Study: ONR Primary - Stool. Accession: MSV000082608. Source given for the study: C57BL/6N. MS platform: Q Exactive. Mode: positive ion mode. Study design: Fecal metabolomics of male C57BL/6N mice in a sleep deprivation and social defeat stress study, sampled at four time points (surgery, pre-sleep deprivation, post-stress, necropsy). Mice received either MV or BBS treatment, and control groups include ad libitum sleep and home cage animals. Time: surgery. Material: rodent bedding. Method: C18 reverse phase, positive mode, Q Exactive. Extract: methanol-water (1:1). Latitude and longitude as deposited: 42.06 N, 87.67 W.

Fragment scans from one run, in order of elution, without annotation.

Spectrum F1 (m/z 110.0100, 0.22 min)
68.982:223
82.014:120
86.993:454
87.993:25
100.024:579
101.025:31
105.003:999
106.004:67

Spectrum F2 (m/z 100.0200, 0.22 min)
55.946:40
56.965:84
57.935:32
58.933:38
58.954:62
58.961:55
58.998:999
59.941:81
59.999:72
77.009:758
78.009:46
82.014:979
83.014:51
95.019:143

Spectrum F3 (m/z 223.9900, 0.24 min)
56.965:37
84.960:201
97.029:41
98.975:269
110.975:82
116.986:151
119.019:94
128.986:96
131.019:76
134.998:129
143.019:39
144.981:203
146.996:95
153.031:81
157.035:91
159.032:91
162.992:293
163.994:40
172.943:47
172.978:37
183.050:87
190.989:407
200.938:141
200.973:114
201.007:96
218.951:175
218.984:999
219.985:113

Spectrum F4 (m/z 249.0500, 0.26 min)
98.975:193
101.008:82
116.986:107
119.019:193
129.003:594
130.004:47
131.019:123
143.019:501
147.014:999
148.015:59
155.019:458
157.035:62
158.997:119
159.014:283
161.030:300
171.014:157
173.029:455
177.007:78
177.024:199
183.014:62
185.029:72
189.024:524
190.026:50
207.035:46
221.033:125
221.051:120
231.035:77
239.042:83

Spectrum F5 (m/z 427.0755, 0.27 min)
84.911:77
85.029:67
98.975:176
110.975:52
116.986:66
128.986:63
143.001:83
158.997:238
161.012:51
170.996:343
177.007:126
182.996:130
189.007:208
201.007:362
213.007:49
219.018:351
231.019:54
237.028:173
243.017:311
261.028:999
262.032:48
265.023:99
273.028:73
279.038:435
291.038:126
321.049:283
381.070:53
427.075:116

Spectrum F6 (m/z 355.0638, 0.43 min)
52.926:41
55.038:44
109.914:52
119.106:48
124.087:307
144.993:49
154.016:54
223.119:50
355.063:999

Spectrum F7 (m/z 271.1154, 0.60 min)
50.904:52
84.960:103
189.017:62
192.910:66
271.115:999

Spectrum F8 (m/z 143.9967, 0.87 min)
71.049:51
84.960:999
85.028:49
97.008:106
99.044:35
102.970:163
120.024:266
120.981:74
121.966:40
122.019:479

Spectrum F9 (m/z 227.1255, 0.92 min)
55.908:49
58.892:43
167.071:113
187.028:66
205.039:61
209.082:77
227.125:999

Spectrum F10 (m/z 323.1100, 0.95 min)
56.181:52
59.433:54
69.145:56
133.675:71
134.813:68
183.837:81
323.108:999

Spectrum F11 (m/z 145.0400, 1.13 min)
84.960:374
85.029:21
97.008:85
102.970:77
121.966:86
122.019:999

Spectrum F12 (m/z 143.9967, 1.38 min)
78.997:27
84.960:999
85.028:37
97.008:112
102.970:172
120.024:234
120.981:73
121.966:37
122.019:501

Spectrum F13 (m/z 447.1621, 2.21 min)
53.982:55
76.949:65
175.037:999
350.911:71
415.138:483
447.166:759

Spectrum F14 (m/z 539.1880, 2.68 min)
74.088:12
77.019:10
85.880:12
153.018:15
166.047:16
175.036:465
285.042:16
338.789:14
539.188:999

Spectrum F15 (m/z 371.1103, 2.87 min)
153.018:116
234.959:62
237.029:75
371.110:999

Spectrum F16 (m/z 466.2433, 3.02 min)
71.091:47
131.048:48
137.060:54
151.040:62
153.018:483
181.049:71
249.112:999
250.115:179
345.998:57
449.163:54

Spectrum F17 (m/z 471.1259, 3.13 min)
50.007:50
104.113:55
123.045:102
145.026:96
163.038:74
176.023:56
185.043:223
413.012:68
471.123:999

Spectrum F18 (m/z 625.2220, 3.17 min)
112.000:33
155.010:39
163.039:999
175.037:477
205.048:526
625.226:196

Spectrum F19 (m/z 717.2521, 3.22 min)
55.929:59
137.060:74
140.068:88
175.036:999
205.047:473
231.954:82
268.085:91
386.936:85
544.218:87
717.251:321

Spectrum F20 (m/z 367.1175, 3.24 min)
52.991:55
90.090:64
109.028:78
138.041:79
140.068:104
141.848:69
159.894:66
163.951:71
175.074:86
229.021:75
283.221:91
292.789:77
348.191:78
349.201:334
367.114:999

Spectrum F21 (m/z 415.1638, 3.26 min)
209.048:29
227.059:316
245.070:999
246.073:48
263.080:487
264.084:26
268.086:26
415.164:255

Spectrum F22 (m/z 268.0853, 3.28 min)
105.033:78
171.033:68
189.043:61
209.048:56
227.059:538
245.070:999
246.073:34
263.080:419
268.086:31

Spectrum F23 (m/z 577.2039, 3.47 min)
81.027:40
83.958:55
202.060:538
215.068:181
223.800:44
237.796:47
287.054:75
457.884:55
461.946:56
577.203:999

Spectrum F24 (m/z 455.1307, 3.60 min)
64.969:25
73.935:25
95.086:34
147.043:61
214.876:27
331.078:33
441.949:29
455.131:999

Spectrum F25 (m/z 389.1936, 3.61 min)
50.004:18
138.063:23
151.039:26
164.167:23
181.049:54
182.053:21
371.185:112
389.194:999

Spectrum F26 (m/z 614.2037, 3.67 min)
137.060:54
145.028:32
147.045:20
149.023:23
163.039:999
164.042:29
167.070:400
168.073:78
173.060:115
181.050:259
182.052:26
191.070:72
233.081:21
235.097:56
385.128:53
417.154:31

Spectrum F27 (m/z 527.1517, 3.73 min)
88.907:56
107.128:71
121.065:92
231.064:94
301.866:68
302.076:999
303.080:132
362.859:77
527.150:568

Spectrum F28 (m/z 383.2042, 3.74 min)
52.939:12
137.820:15
175.076:16
215.165:17
223.095:72
227.023:26
269.100:17
281.035:74
293.760:15
295.117:60
299.044:60
337.164:24
365.195:101
383.206:999

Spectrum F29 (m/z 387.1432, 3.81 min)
121.028:77
121.065:59
130.042:80
131.049:283
137.060:999
145.065:179
147.044:209
149.059:70
151.039:129
153.054:72
159.080:151
161.060:215
162.067:673
163.074:77
167.070:461
181.050:352
187.075:72
203.070:85
207.028:217
217.086:164
297.110:63
325.107:300
329.138:165
337.070:421
337.105:83
338.075:68
357.133:463
387.140:888

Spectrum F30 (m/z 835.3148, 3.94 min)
175.037:999
176.041:23
189.052:126
205.047:297
206.050:23
258.268:21
285.116:22
372.155:21
455.167:243

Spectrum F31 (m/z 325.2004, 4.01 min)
67.055:272
71.086:946
79.054:373
81.070:353
83.049:524
91.054:389
93.070:541
95.086:488
99.080:743
105.070:437
107.049:431
119.086:451
121.065:275
123.080:430
125.096:307
135.080:271
145.101:454
147.080:572
151.075:341
163.111:516
165.091:314
173.096:292
177.127:370
191.106:597
261.185:294
289.179:783
307.190:794
325.199:999

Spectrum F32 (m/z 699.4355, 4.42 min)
229.075:116
241.111:31
247.085:43
251.095:46
269.106:182
287.116:43
333.173:91
351.184:148
369.195:999
370.198:89
387.205:343
388.207:32

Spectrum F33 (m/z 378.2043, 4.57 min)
337.177:999
338.180:131
355.188:318
356.193:30

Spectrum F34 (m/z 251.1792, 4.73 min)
67.055:77
81.070:110
93.070:91
95.085:108
97.065:93
109.101:37
119.085:33
121.101:150
131.086:74
133.101:39
135.116:33
139.112:41
167.086:80
181.101:108
187.148:71
195.117:263
205.075:38
205.159:209
208.124:82
209.133:953
210.137:40
215.143:36
223.148:36
229.075:108
233.153:45
236.156:92
247.085:70
251.182:999

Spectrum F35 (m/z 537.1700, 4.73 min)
82.911:48
121.028:520
137.060:50
165.986:49
167.070:213
245.081:999
307.796:50
339.124:81
349.200:80
365.888:49
367.118:64
389.018:46
399.145:89

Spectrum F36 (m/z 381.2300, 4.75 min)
65.082:29
68.952:25
95.086:42
107.085:34
109.101:33
160.956:28
193.123:66
195.099:51
207.060:31
255.177:39
261.090:36
301.182:63
319.190:69
341.207:66
363.224:38
381.226:999

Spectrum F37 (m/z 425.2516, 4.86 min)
55.055:46
81.070:112
91.910:71
93.070:78
93.097:46
95.085:74
107.085:50
109.102:62
119.085:67
121.101:57
125.096:61
133.101:68
135.117:54
142.861:48
163.111:74
267.119:50
271.248:51
313.345:59
337.161:69
351.178:57
374.244:59
387.147:72
407.291:64
425.253:999

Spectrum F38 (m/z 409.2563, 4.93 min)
66.098:34
83.086:55
95.086:41
101.040:41
107.086:53
109.102:80
121.066:41
173.878:48
181.085:38
201.165:38
390.161:43
409.258:999

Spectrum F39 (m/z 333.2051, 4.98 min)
81.070:25
93.070:24
95.086:34
105.070:24
107.086:44
109.101:24
119.086:23
121.101:43
131.086:22
133.101:23
145.101:48
147.117:33
159.117:25
163.112:27
167.107:28
171.117:20
173.132:28
199.148:20
213.129:22
241.195:26
251.179:36
257.190:52
269.190:153
287.200:132
297.186:23
303.195:79
315.195:88
333.204:999

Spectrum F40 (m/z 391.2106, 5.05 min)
96.044:999
106.074:971
107.085:715
140.837:570
151.919:580
173.132:636
197.132:538

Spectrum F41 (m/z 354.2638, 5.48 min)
71.086:72
79.054:90
81.070:145
83.085:68
93.070:127
95.086:120
107.085:123
109.101:254
117.069:66
119.085:109
123.117:70
125.096:126
135.116:75
137.096:109
154.123:999
159.117:67
167.107:238
172.134:664
185.096:151
196.133:394
237.112:71
259.203:75
276.232:89
277.215:117
294.243:461
299.289:68
308.258:790
323.093:72

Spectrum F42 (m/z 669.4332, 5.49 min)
55.055:36
63.970:23
68.951:24
83.049:184
99.852:30
229.081:34
236.167:31
302.197:386
335.221:68
348.231:37
357.201:999
358.206:128

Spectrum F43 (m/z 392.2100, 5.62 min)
56.965:32
149.023:25
187.007:23
199.063:31
211.064:56
213.080:346
217.075:31
225.081:26
227.059:29
229.075:999
231.091:213
243.090:171
247.085:343
255.091:57
261.100:46
267.091:102
269.106:253
273.102:32
285.100:98
287.115:87
333.173:188
340.929:24
351.151:31
351.186:620
369.195:724
370.196:36

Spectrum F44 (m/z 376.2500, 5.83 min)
55.055:45
58.066:85
60.045:72
61.006:52
71.086:50
81.070:57
89.881:50
91.054:93
95.086:61
123.117:61
167.112:56
206.967:50
253.195:78
271.207:54
289.219:55
299.199:85
300.173:88
335.218:82
376.252:999

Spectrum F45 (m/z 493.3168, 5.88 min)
67.055:489
72.089:415
80.045:341
83.014:391
89.023:473
95.085:726
107.086:577
115.877:430
159.118:447
181.084:744
320.070:464
335.220:999
430.167:548
449.216:541

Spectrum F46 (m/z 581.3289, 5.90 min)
66.014:60
72.926:59
81.070:105
97.102:139
107.086:107
109.101:103
125.096:163
249.110:81
251.745:69
280.812:63
352.035:85
393.223:96
409.218:92
421.217:118
581.329:999

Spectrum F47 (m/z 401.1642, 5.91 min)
67.054:44
83.086:45
84.960:201
90.937:32
109.101:35
155.883:37
230.165:38
339.163:78
343.164:77
355.158:157
357.175:51
361.175:999
373.166:43
391.177:141

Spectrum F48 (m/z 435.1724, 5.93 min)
72.937:32
81.070:30
93.070:24
95.085:31
97.101:23
113.963:34
131.086:24
133.101:23
197.132:133
209.133:36
210.140:51
211.148:114
223.148:32
237.162:27
249.164:82
251.179:89
285.057:28
305.097:39
307.114:381
309.129:168
325.124:104
339.104:26
351.104:28
353.121:98
371.130:96
394.145:49
412.157:999
413.158:107

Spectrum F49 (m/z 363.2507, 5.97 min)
55.011:18
55.055:25
81.070:31
88.070:18
107.087:21
109.101:22
159.117:23
215.143:49
257.189:38
285.181:27
317.209:45
321.185:28
363.252:999

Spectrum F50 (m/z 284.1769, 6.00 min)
67.054:22
81.070:23
95.086:33
109.101:24
131.086:20
133.101:24
171.080:136
171.117:26
183.081:468
197.132:56
199.148:23
211.112:62
213.127:999
214.132:58
225.127:48
226.136:303
227.141:27
239.179:35
261.041:22
261.064:22
267.176:34
284.177:288

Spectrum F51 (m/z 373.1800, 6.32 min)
72.937:36
136.004:31
270.310:31
281.099:38
283.114:56
305.151:51
313.920:38
327.233:32
331.136:206
332.158:40
333.148:999
351.159:120
